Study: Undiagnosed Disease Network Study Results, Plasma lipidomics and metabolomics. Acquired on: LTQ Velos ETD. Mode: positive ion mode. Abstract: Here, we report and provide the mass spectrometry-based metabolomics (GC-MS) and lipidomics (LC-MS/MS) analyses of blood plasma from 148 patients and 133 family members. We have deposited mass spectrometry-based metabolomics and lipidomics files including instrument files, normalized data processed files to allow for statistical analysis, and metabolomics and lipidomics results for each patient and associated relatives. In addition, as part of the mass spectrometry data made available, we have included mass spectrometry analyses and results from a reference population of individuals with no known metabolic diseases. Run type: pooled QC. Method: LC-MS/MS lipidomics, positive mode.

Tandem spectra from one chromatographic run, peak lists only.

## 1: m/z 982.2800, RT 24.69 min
# vs (over 50%)
281.051 / 221.084 / 149.045 / 299.062 / 341.018 / 355.070 / 225.043 / 359.028
# s (20 to 50%)
342.017 / 357.068

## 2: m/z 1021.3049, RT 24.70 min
# vs (over 50%)
663.819 / 1003.944 / 961.880 / 985.144
# s (20 to 50%)
600.480 / 1004.862 / 960.733 / 891.606 / 741.509 / 983.868

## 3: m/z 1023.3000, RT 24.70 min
# vs (over 50%)
829.257 / 976.940 / 877.831 / 574.622 / 817.219 / 986.815 / 963.667
# s (20 to 50%)
765.430 / 824.077 / 787.596

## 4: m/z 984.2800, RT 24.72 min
# vs (over 50%)
431.090 / 505.122 / 281.069 / 432.150
# s (20 to 50%)
430.106 / 506.114 / 283.035 / 504.146 / 967.360 / 429.082

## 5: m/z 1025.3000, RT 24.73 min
# vs (over 50%)
965.653 / 964.441 / 1008.156
# s (20 to 50%)
1007.509 / 937.946 / 641.233
# m (5 to 20%)
550.510 / 576.499 / 837.908 / 632.465

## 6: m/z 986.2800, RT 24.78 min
# vs (over 50%)
431.176 / 507.163 / 433.103 / 432.101 / 506.147 / 505.138 / 969.141 / 283.055 / 357.074 / 430.132

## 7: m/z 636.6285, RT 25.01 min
# vs (over 50%)
618.660
# m (5 to 20%)
619.617
# w (up to 5%)
581.327

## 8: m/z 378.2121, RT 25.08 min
# vs (over 50%)
99.044 / 97.065 / 360.258 / 141.091 / 131.071
# s (20 to 50%)
115.076 / 111.080 / 375.117 / 142.099 / 119.996

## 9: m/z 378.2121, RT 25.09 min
# vs (over 50%)
360.169 / 361.110
# s (20 to 50%)
318.268 / 99.107
# m (5 to 20%)
343.219 / 157.141 / 248.170 / 101.064 / 319.245 / 113.086

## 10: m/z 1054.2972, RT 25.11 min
# vs (over 50%)
355.071 / 221.085 / 281.051 / 149.045 / 299.062 / 341.018 / 225.043 / 356.071 / 359.029
# s (20 to 50%)
285.010

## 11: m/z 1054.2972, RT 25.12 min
# vs (over 50%)
355.070 / 221.085 / 281.051 / 149.045 / 341.018 / 299.062
# s (20 to 50%)
225.043 / 359.029 / 285.010 / 415.037

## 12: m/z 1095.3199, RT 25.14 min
# vs (over 50%)
1035.476 / 1077.099 / 787.713 / 1078.137 / 1075.805
# s (20 to 50%)
1059.335 / 785.619 / 1037.125 / 811.162 / 1021.218

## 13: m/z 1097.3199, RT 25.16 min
# vs (over 50%)
1079.219 / 951.945 / 1040.799 / 1074.823 / 1053.287 / 817.043 / 737.582
# s (20 to 50%)
439.451 / 1046.930 / 1080.121

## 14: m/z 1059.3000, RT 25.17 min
# vs (over 50%)
221.085 / 149.045 / 357.068 / 281.052 / 356.071 / 355.071 / 283.049
# s (20 to 50%)
282.052 / 299.062 / 301.060

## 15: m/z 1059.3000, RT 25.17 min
# vs (over 50%)
357.072 / 356.052 / 355.092 / 358.063
# s (20 to 50%)
431.065 / 506.088 / 505.122 / 1042.340 / 432.090 / 281.054

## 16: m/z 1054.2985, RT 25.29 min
# vs (over 50%)
355.070 / 281.051 / 149.045 / 221.084 / 225.043
# s (20 to 50%)
359.029 / 299.061 / 341.018 / 239.095 / 356.072

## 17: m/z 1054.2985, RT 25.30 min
# vs (over 50%)
355.070 / 221.084 / 281.051 / 299.062 / 341.018 / 149.045
# s (20 to 50%)
359.029 / 225.043 / 415.038 / 285.010

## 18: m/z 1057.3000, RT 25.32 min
# vs (over 50%)
355.049 / 356.107 / 357.040 / 281.113 / 505.226 / 430.083
# s (20 to 50%)
1040.238 / 429.160 / 431.121 / 1038.924

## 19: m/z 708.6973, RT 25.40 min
# vs (over 50%)
650.685 / 663.530 / 690.575
# s (20 to 50%)
632.724 / 691.467
# m (5 to 20%)
411.403 / 673.487 / 662.543 / 649.397 / 634.400

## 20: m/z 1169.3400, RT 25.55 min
# vs (over 50%)
1151.036
# s (20 to 50%)
1011.787 / 1107.269 / 1131.709 / 409.395 / 1109.690 / 735.373
# m (5 to 20%)
749.474 / 955.785 / 666.310

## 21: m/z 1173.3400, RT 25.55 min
# vs (over 50%)
1113.450 / 1137.834 / 860.778 / 394.251 / 1110.137 / 1154.545 / 1115.220
# s (20 to 50%)
1139.677 / 1128.678 / 904.896

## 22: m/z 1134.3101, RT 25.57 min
# vs (over 50%)
221.085 / 357.067 / 149.045 / 281.051 / 343.015 / 355.072 / 223.082
# s (20 to 50%)
225.043 / 301.060 / 282.051

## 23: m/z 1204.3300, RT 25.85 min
# vs (over 50%)
429.011 / 355.053 / 430.042 / 503.075 / 281.039
# s (20 to 50%)
431.071 / 1187.188 / 504.141 / 505.070 / 340.946

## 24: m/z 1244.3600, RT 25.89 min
# vs (over 50%)
1226.136 / 1227.061
# s (20 to 50%)
862.564 / 762.290 / 709.663 / 1157.382 / 1208.323 / 1159.676 / 1015.018 / 1062.484

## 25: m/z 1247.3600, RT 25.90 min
# vs (over 50%)
1187.042 / 1229.130
# s (20 to 50%)
933.528 / 1188.077 / 987.194 / 1165.181 / 803.292 / 1159.061 / 1049.518 / 975.025

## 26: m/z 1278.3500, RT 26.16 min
# vs (over 50%)
355.030 / 429.077
# s (20 to 50%)
503.116 / 430.072 / 356.049 / 281.027 / 431.056 / 504.141 / 505.171 / 357.022

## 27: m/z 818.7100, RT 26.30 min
# vs (over 50%)
801.770
# m (5 to 20%)
601.570 / 521.482 / 520.495 / 600.584 / 801.087 / 783.787 / 522.490 / 519.512 / 523.479

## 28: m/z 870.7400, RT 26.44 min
# vs (over 50%)
853.840
# m (5 to 20%)
853.077 / 599.562 / 573.569 / 598.578 / 572.543 / 575.565 / 574.578 / 835.823 / 571.573

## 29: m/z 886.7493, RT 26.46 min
# vs (over 50%)
869.865 / 575.571
# s (20 to 50%)
577.565
# m (5 to 20%)
851.808 / 869.190 / 613.527
# w (up to 5%)
868.171

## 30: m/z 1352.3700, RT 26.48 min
# vs (over 50%)
429.119 / 355.058 / 430.113
# s (20 to 50%)
431.136 / 503.075 / 356.063 / 341.053 / 281.098 / 357.044 / 504.145

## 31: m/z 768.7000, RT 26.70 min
# vs (over 50%)
495.476 / 494.489 / 750.857 / 468.470 / 579.579 / 469.452 / 523.513 / 551.511
# s (20 to 50%)
522.508 / 751.778

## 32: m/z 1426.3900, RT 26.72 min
# vs (over 50%)
429.123 / 355.068
# s (20 to 50%)
430.103 / 503.129 / 356.088 / 431.174 / 341.034 / 504.153
# m (5 to 20%)
505.123 / 357.087

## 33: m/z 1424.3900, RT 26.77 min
# vs (over 50%)
429.108 / 355.128 / 503.149
# s (20 to 50%)
341.039
# m (5 to 20%)
1407.318 / 327.187 / 577.253 / 415.103 / 325.090 / 1391.310

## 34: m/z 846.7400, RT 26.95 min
# vs (over 50%)
829.802
# s (20 to 50%)
550.552 / 551.552
# m (5 to 20%)
549.557 / 573.549 / 811.799 / 575.548 / 601.586 / 572.566 / 548.566

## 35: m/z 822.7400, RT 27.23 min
# vs (over 50%)
549.571 / 522.569 / 523.544 / 551.576 / 550.597 / 805.777 / 548.574 / 577.589
# s (20 to 50%)
576.599 / 521.558

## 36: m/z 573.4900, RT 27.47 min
# vs (over 50%)
313.321 / 317.287
# s (20 to 50%)
337.295 / 243.226
# m (5 to 20%)
311.288 / 261.241 / 319.276 / 499.528 / 517.474 / 339.318

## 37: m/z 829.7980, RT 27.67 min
# vs (over 50%)
570.547
# s (20 to 50%)
523.472
# m (5 to 20%)
225.220 / 95.085 / 272.297
# w (up to 5%)
109.101

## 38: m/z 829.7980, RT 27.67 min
# vs (over 50%)
570.665
# s (20 to 50%)
523.553
# m (5 to 20%)
570.020 / 812.797

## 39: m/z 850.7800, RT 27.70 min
# vs (over 50%)
550.605 / 551.558 / 577.617 / 576.652
# s (20 to 50%)
579.596 / 833.866 / 578.634 / 549.595
# m (5 to 20%)
605.641 / 604.634

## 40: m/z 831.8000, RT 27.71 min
# vs (over 50%)
572.625 / 571.674
# s (20 to 50%)
525.564 / 524.600 / 570.718
# m (5 to 20%)
575.586 / 814.915 / 523.576 / 549.575 / 577.609

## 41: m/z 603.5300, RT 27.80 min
# vs (over 50%)
265.290 / 320.337
# s (20 to 50%)
319.279 / 321.304 / 339.344 / 546.541 / 528.563 / 263.297 / 266.279 / 247.298

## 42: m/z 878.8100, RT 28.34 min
# vs (over 50%)
579.595 / 578.647 / 605.619 / 604.633
# s (20 to 50%)
577.661 / 861.903
# m (5 to 20%)
603.663 / 580.594 / 581.607 / 576.667

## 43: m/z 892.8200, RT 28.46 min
# vs (over 50%)
593.595 / 592.614
# s (20 to 50%)
605.595 / 604.612 / 591.633 / 875.872 / 619.617
# m (5 to 20%)
618.623 / 578.581 / 579.576

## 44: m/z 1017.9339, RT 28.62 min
# vs (over 50%)
369.383 / 649.654
# s (20 to 50%)
647.653
# m (5 to 20%)
493.519 / 565.555 / 729.727
# w (up to 5%)
737.727

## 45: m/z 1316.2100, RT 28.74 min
# vs (over 50%)
1299.220
# s (20 to 50%)
1298.190 / 903.013 / 1297.449 / 1272.680
# m (5 to 20%)
1132.040 / 1042.055 / 747.872 / 1280.207 / 838.019

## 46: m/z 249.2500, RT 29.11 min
# vs (over 50%)
132.174
# s (20 to 50%)
118.149
# m (5 to 20%)
231.151

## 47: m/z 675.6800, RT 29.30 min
# vs (over 50%)
306.251 / 305.212
# s (20 to 50%)
307.225
# m (5 to 20%)
369.293 / 657.583 / 658.589
# w (up to 5%)
371.400

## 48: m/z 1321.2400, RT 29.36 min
# vs (over 50%)
1321.232 / 1303.502
# s (20 to 50%)
1095.145
# m (5 to 20%)
596.368 / 752.727 / 1284.094 / 593.508 / 1149.448 / 727.449 / 393.087

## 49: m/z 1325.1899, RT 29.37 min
# vs (over 50%)
674.753 / 673.681 / 1260.047
# s (20 to 50%)
1295.381 / 1247.068 / 337.331 / 816.125 / 585.621 / 1064.999 / 1265.222

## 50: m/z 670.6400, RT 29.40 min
# vs (over 50%)
652.840 / 370.425 / 371.328 / 652.124 / 653.540
# s (20 to 50%)
303.306
# m (5 to 20%)
369.431 / 381.309 / 583.371 / 610.513

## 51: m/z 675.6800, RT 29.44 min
# vs (over 50%)
306.278 / 305.257
# s (20 to 50%)
307.263
# m (5 to 20%)
370.435

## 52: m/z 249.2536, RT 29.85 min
# vs (over 50%)
132.113
# s (20 to 50%)
118.088
# m (5 to 20%)
231.117

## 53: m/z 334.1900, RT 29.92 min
# vs (over 50%)
316.171 / 317.119 / 215.188
# s (20 to 50%)
274.211
# m (5 to 20%)
249.090 / 299.183 / 113.140 / 101.083 / 99.103 / 115.043

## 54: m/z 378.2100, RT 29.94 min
# vs (over 50%)
360.177 / 361.203
# s (20 to 50%)
319.189 / 99.126
# m (5 to 20%)
318.200 / 195.197 / 113.079 / 290.274 / 334.259 / 320.188

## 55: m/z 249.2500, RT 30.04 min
# vs (over 50%)
132.122
# s (20 to 50%)
118.111
# m (5 to 20%)
231.168

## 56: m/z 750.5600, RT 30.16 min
# vs (over 50%)
732.713
# s (20 to 50%)
665.280 / 731.937 / 690.638 / 692.232 / 733.620 / 689.803 / 715.487
# m (5 to 20%)
620.436 / 693.211

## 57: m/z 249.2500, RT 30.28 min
# vs (over 50%)
132.142
# s (20 to 50%)
118.117
# m (5 to 20%)
231.122

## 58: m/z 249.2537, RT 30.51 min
# vs (over 50%)
132.096
# s (20 to 50%)
118.116
# m (5 to 20%)
231.142

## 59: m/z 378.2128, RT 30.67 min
# vs (over 50%)
115.075 / 99.043 / 335.831 / 360.285 / 141.090 / 101.060 / 142.099 / 360.183 / 102.000 / 127.076

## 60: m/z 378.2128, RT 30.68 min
# vs (over 50%)
360.232 / 361.184
# s (20 to 50%)
318.222 / 319.180 / 334.200 / 99.075
# m (5 to 20%)
343.298 / 248.184 / 123.126 / 342.350
